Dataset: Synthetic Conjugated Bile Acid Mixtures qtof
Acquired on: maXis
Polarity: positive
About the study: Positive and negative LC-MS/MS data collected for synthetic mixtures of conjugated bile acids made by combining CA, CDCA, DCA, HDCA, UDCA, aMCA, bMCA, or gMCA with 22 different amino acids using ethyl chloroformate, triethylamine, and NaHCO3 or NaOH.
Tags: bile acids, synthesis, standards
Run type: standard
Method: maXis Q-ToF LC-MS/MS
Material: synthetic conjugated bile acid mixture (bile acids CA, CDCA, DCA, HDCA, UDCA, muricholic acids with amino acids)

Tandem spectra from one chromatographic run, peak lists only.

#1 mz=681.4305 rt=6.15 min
strong (>30%): 84.079 173.094 219.136 527.354
medium (5-30%): 85.081 95.084 128.070 147.117 155.087 156.104 159.115 173.131 185.134 187.150 215.176 220.136 301.178 319.247 337.255 338.261 343.202 355.263 438.343 439.338 456.347 509.339 510.340 528.351 529.362 555.382 556.380 573.393 574.396 575.404 591.408 678.367

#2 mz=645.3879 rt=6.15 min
strong (>30%): 645.388
medium (5-30%): 135.118 159.117 208.098 319.246 337.252 355.265 544.343 590.348
weak (<5%): 119.052 136.075 156.074 159.093 161.133 163.113 173.140 189.133 200.157 223.149 227.185 228.103 229.158 234.070 241.199 253.198 273.149 295.247 338.257 489.298 490.338 503.354 517.318 562.291 562.358 591.351 608.354

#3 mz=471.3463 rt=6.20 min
strong (>30%): 84.079 131.085 133.103 135.117 144.103 147.120 159.120 161.136 185.136 199.154 213.168 249.192 258.196 319.243 337.253 355.264 356.265 417.821 420.319 426.315
medium (5-30%): 119.088 121.098 129.105 143.088 174.139 177.136 189.128 191.148 203.141 209.133 240.193 271.206 293.233 372.296 373.292 435.323

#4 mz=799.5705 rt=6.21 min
strong (>30%): 355.266 373.276
medium (5-30%): 159.118 313.220 337.253 356.268 374.278 391.286
weak (<5%): 161.133 319.245 338.257 357.269

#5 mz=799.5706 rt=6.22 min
strong (>30%): 355.265 373.276
medium (5-30%): 159.117 161.133 337.256 356.270 374.280 391.286
weak (<5%): 173.135 199.150 319.243

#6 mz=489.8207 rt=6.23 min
strong (>30%): 147.119 152.071 159.117 161.135 185.135 198.078 319.247 337.254 355.267
medium (5-30%): 81.069 86.094 93.068 105.071 109.100 119.084 132.102 133.103 145.104 173.135 175.112 177.130 181.050 189.166 191.146 199.152 211.150 213.169 215.184 223.149 225.164 338.260 339.272 435.789 444.796 470.360 488.316

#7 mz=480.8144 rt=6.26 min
strong (>30%): 161.134 319.247 337.253 338.257 355.264
medium (5-30%): 105.069 115.078 119.085 134.101 135.121 154.106 159.078 171.117 173.136 175.155 189.177 192.109 193.118 195.136 201.165 227.149 227.177 243.183 275.160 284.135 309.258 320.249 339.282 357.263 371.249 380.739 405.192 409.772 444.800 465.251 479.265

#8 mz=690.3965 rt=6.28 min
strong (>30%): 300.122
medium (5-30%): 182.095 210.127 228.100 254.115 301.126
weak (<5%): 110.070 159.118 254.079 255.119

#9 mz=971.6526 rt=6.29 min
strong (>30%): 537.390 538.395
medium (5-30%): 355.270 501.370 519.379 520.382 534.327 552.333 906.587
weak (<5%): 147.114 152.073 198.080 337.254 488.317 502.373 841.620 888.575 968.592

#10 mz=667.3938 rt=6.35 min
strong (>30%): 188.073 205.100
medium (5-30%): 146.061 159.093 160.097 189.075 206.102 337.254 559.351
weak (<5%): 130.066 161.133 319.247 355.262 513.359 541.342 560.358

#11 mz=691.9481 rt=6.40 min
strong (>30%): 337.259 355.268 373.277
medium (5-30%): 76.022 122.029 147.119 161.134 226.082 319.243 338.256 356.270 374.275 391.285 440.264 458.276 459.278 476.287 477.280 478.282 688.464 689.372 690.369 690.436
weak (<5%): 159.118 199.152 227.183 228.097 235.169 255.218 300.106 345.284 357.268 364.246 407.267 444.310 599.348

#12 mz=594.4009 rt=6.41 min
strong (>30%): 86.095 132.103
medium (5-30%): 133.105 147.119 159.118 161.136 173.134 185.135 199.151 227.148 309.261 319.251 337.253 338.257 355.262 356.269 468.347 469.351 486.359 487.363
weak (<5%): 85.063 95.084 107.085 123.081 135.116 175.113 187.148 214.149 223.150 251.182 321.267 440.355

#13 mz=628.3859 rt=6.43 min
strong (>30%): 120.081 166.088
medium (5-30%): 121.085 167.091 192.102 319.247 337.257 338.258 503.333 520.341 521.352
weak (<5%): 103.053 161.133 185.135 199.156 227.146 229.160 248.128 309.261 355.263 474.339 502.332

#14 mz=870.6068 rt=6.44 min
strong (>30%): 355.265 426.303 444.313
medium (5-30%): 90.054 337.256 338.258 356.270 373.276 374.283 427.304 445.316 446.320 462.323
weak (<5%): 199.150 319.242 414.298 442.301 460.305 463.327

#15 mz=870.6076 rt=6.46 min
strong (>30%): 90.054 337.256 355.266 373.276 426.303 444.312
medium (5-30%): 319.246 338.259 356.270 374.281 427.303 445.316 446.321 462.323 463.328
weak (<5%): 159.118 161.134 185.134 187.153 199.151 357.275 398.311 480.335

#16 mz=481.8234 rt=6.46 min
strong (>30%): 136.077 147.120 159.119 161.134 173.135 182.082 213.168 319.246 337.255 355.266
medium (5-30%): 81.068 93.070 105.070 107.084 119.084 121.101 135.120 137.081 145.101 149.133 157.102 160.122 162.139 163.111 165.056 177.128 185.133 199.151 201.167 217.162 237.167 241.159 255.181 309.259 338.256 356.266

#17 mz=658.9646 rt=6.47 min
strong (>30%): 337.255 355.266 372.292 373.289 465.310 483.323 484.325
medium (5-30%): 147.119 148.043 159.118 175.152 199.151 233.160 239.182 319.244 325.257 338.264 354.281 356.268 409.799 410.295 418.801 419.303 419.800 427.808 428.307 466.318 485.332 501.331 587.424 595.936 596.425 604.928 605.435 614.446 656.434

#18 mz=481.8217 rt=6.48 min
strong (>30%): 159.117 161.134 182.082 337.255 355.265
medium (5-30%): 95.084 107.086 109.066 123.122 135.117 145.103 147.119 149.133 163.113 165.058 171.116 175.112 175.146 177.128 183.121 185.141 199.153 203.184 209.134 213.167 227.145 241.161 307.184 309.263 310.225 319.243 320.242 338.260 356.270 377.243 437.287

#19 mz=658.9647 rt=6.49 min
strong (>30%): 337.257 354.281 355.267 372.293 483.324 484.328
medium (5-30%): 95.087 111.055 145.103 147.120 159.118 161.136 199.150 233.164 242.169 319.245 338.261 356.269 373.293 390.307 401.289 401.783 410.300 410.799 418.805 419.298 465.311 466.318 485.331 501.325 502.339 587.921 596.437 596.926 605.441
weak (<5%): 409.801

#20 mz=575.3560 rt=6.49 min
strong (>30%): 573.377 575.358
weak (<5%): 120.081 144.104 182.094 228.100

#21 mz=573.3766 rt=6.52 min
strong (>30%): 573.376
weak (<5%): 84.080 107.011 120.082 157.103 161.133 166.087 173.131 187.113 197.041 213.167 228.101 319.240 337.257 339.272 355.266 431.283 570.805 571.311

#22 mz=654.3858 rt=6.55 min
strong (>30%): 146.082 148.046 174.079 260.091 337.255 355.270 651.370
medium (5-30%): 100.038 104.052 148.120 158.118 159.092 159.118 188.072 192.088 193.091 213.166 220.066 231.115 231.183 255.214 259.068 261.092 264.269 319.255 338.259 339.266 372.294 387.255 400.265 413.271 414.270 483.323 569.442 651.503 652.374

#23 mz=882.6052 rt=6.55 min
strong (>30%): 337.255 338.257 355.267 438.302 456.311 458.273 476.286
medium (5-30%): 76.019 102.055 159.119 199.152 223.153 228.101 255.180 319.245 356.266 357.270 373.273 439.306 457.315 458.323 459.261 460.294 474.319 477.288 494.295 495.300 554.381 828.580 829.582 830.530 831.572 846.611 848.555 849.592 864.593

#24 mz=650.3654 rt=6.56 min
strong (>30%): 260.093 413.269 650.367
medium (5-30%): 188.074 231.115 261.095 337.258 414.271
weak (<5%): 86.095 135.119 146.083 148.043 182.089 193.087 262.098 263.105 319.229 558.324

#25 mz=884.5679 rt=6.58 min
strong (>30%): 122.028 337.257 355.266 458.274 476.286 830.538
medium (5-30%): 76.018 159.117 199.149 319.247 338.263 356.269 373.282 412.275 430.277 438.301 440.262 448.281 449.295 456.308 458.321 459.278 477.291 478.287 494.292 496.303 812.529 831.545 832.545 848.554 849.547
weak (<5%): 121.099 189.131 215.184 255.173 263.182

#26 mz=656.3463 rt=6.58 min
strong (>30%): 148.043 319.245 337.258
medium (5-30%): 76.017 81.068 109.099 119.092 121.102 133.071 137.096 149.046 150.041 157.104 159.119 161.136 176.040 188.074 189.076 194.046 196.053 197.141 199.151 209.139 215.181 293.234 307.241 309.262 310.260 327.273 338.263 339.264 355.264 356.269 373.273 387.288
weak (<5%): 235.153

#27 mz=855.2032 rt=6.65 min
strong (>30%): 855.202
medium (5-30%): 339.277 356.070
weak (<5%): 147.067 151.152 161.142 173.135 201.095 237.106 240.093 268.996 281.050 299.063 324.271 337.255 341.265 351.200 355.070 355.271 356.283 357.073 359.031 365.275 428.324 442.304 444.315 476.359 511.346 518.335 535.382 681.322 766.581 767.553 785.575 786.573 853.622

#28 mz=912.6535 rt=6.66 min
strong (>30%): 132.103 337.254 355.265 373.277 468.348 486.359 487.363
medium (5-30%): 86.095 133.106 136.043 161.134 319.246 338.260 356.269 374.281 440.354 469.354 472.292 490.300 504.370 505.373
weak (<5%): 159.118 173.134 213.166 214.146 325.256 357.272 456.348 458.360 488.327 488.362 491.304 522.379 844.549

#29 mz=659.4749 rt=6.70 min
strong (>30%): 84.079 337.258 355.266 373.277 419.314 419.813 428.319 428.817
medium (5-30%): 147.116 161.135 167.109 173.134 199.156 227.178 247.176 251.185 319.244 321.245 356.270 374.282 410.309 410.806 411.314 413.316 420.319 429.315 429.822 438.340 439.338 483.364 484.358 501.364 502.370 605.433 605.939 614.955

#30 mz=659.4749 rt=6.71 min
strong (>30%): 337.255 355.265 356.269 373.279 410.307 419.310 419.813 428.319 428.819 501.371
medium (5-30%): 84.079 120.080 159.119 161.131 173.134 229.156 242.187 251.186 319.246 320.250 321.238 338.257 401.306 404.310 410.812 413.812 420.316 429.318 437.325 438.341 483.362 484.360 502.375 596.951 605.451 614.950
